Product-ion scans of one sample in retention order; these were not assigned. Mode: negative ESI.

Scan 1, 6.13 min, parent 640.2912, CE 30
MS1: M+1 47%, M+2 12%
strong (>30%): 116.9283

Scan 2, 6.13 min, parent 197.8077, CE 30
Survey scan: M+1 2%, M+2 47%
strong (>30%): 162.8389 197.8077
medium (5-30%): 160.8419

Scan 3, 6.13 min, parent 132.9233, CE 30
strong (>30%): 115.9205 132.9231
medium (5-30%): 100.9335
weak (<5%): 116.9205

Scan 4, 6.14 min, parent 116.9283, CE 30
strong (>30%): 116.9283
weak (<5%): 99.9257

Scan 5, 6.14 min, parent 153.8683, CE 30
strong (>30%): 153.8683

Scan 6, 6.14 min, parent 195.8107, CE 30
strong (>30%): 160.8418 195.8106
weak (<5%): 128.0100

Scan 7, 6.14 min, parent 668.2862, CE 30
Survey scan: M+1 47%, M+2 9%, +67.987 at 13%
strong (>30%): 100.9334 144.9232
weak (<5%): 116.9284

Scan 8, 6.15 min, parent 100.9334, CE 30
strong (>30%): 100.9334
weak (<5%): 99.9256

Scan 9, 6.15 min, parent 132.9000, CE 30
strong (>30%): 115.9205 132.9001
medium (5-30%): 100.9334
weak (<5%): 116.9203

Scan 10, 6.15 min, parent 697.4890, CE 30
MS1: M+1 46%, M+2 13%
strong (>30%): 331.2484
medium (5-30%): 297.2430 313.2376 355.2482
weak (<5%): 116.9286 293.2480 295.2270 311.2590 321.2433 332.2532

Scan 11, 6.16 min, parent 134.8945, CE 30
strong (>30%): 134.8943
weak (<5%): 134.8662 134.9217

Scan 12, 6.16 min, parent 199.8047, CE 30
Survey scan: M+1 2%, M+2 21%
strong (>30%): 162.8389 164.8359 199.8047
weak (<5%): 99.9258

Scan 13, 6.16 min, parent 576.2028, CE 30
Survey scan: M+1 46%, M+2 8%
strong (>30%): 78.9590 100.9335 236.9257 402.2406 467.1528 468.1603 485.1625 540.1832 558.1896 576.2036
medium (5-30%): 63.9404 116.9288 164.9048 171.0068 172.9541 178.8842 205.9315 206.9157 234.9120 235.9186 253.9281 450.1442 452.1637 466.1398 501.1186 510.1717 528.1807 530.1951

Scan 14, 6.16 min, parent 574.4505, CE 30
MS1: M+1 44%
strong (>30%): 574.4500
weak (<5%): 78.9589 100.9335 116.9282 121.9048 350.2365 466.1674 483.1666 538.2416 539.2427 556.4454

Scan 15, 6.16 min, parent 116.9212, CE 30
strong (>30%): 99.9258

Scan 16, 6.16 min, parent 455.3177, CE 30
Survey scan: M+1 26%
strong (>30%): 455.3149
medium (5-30%): 227.2011
weak (<5%): 100.9332 152.9954 358.3844 409.2886 419.1715

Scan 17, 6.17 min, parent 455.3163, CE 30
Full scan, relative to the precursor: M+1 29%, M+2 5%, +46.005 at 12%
strong (>30%): 455.3145
medium (5-30%): 227.2011
weak (<5%): 100.9334 152.9956 227.0319 409.2872 419.1759

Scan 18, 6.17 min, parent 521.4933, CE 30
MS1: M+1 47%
strong (>30%): 521.4927
medium (5-30%): 152.9956 200.8585 453.2999
weak (<5%): 57.9448 61.9871 64.9039 66.9071 78.9592 80.9652 100.9335 279.2357 411.1331 412.1330 435.2549 454.3049

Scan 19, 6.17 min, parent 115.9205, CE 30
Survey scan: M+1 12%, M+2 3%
strong (>30%): 115.9204
weak (<5%): 99.9256

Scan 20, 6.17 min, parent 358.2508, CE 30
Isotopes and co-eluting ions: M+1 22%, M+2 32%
strong (>30%): 100.9339 167.8620 192.0158

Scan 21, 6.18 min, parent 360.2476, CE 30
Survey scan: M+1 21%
strong (>30%): 74.0248
medium (5-30%): 53.0217 316.0556

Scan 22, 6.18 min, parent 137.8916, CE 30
strong (>30%): 137.8914
weak (<5%): 99.9257

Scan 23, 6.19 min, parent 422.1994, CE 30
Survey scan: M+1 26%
strong (>30%): 100.9334
weak (<5%): 116.9281 404.1892

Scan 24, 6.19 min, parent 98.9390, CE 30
strong (>30%): 98.9389
weak (<5%): 97.9312 98.9067

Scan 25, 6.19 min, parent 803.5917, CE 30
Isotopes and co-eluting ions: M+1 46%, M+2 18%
strong (>30%): 279.2325 283.2637 480.3089
medium (5-30%): 196.0379 255.2319 280.2354 281.2486 284.2686
weak (<5%): 116.9284 134.8936 235.1473 256.2370 481.3087 721.6587 743.5709 766.5488

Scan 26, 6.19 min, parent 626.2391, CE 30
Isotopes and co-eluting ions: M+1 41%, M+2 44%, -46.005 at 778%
strong (>30%): 100.9334 144.9234
medium (5-30%): 86.0684 94.9694 108.0397 116.9284 184.2160 267.2302 285.9795 336.2913 478.2017 534.2292 536.2413 552.2334 580.2281 580.5261 609.1644

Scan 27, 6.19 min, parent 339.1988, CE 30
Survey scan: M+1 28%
strong (>30%): 339.1988
weak (<5%): 146.9376 163.1122

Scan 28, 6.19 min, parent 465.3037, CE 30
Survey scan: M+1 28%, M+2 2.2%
strong (>30%): 465.3028
medium (5-30%): 96.9600

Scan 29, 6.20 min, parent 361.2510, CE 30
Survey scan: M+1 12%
strong (>30%): 63.9841 215.0646

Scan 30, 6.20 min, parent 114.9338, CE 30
strong (>30%): 114.9338
weak (<5%): 97.9313 99.9257

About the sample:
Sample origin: Mus musculus
Instrument: Thermo Orbitrap Exploris 120
Preparation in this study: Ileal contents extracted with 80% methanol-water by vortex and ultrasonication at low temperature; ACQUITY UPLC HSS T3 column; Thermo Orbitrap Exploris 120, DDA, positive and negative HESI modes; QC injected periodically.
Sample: dose: 0 mg/kg; strain: C57BL/6J; material: ileal contents; treatment: saline control (gavage); time: 8 weeks; extract: 80% methanol-water
Project: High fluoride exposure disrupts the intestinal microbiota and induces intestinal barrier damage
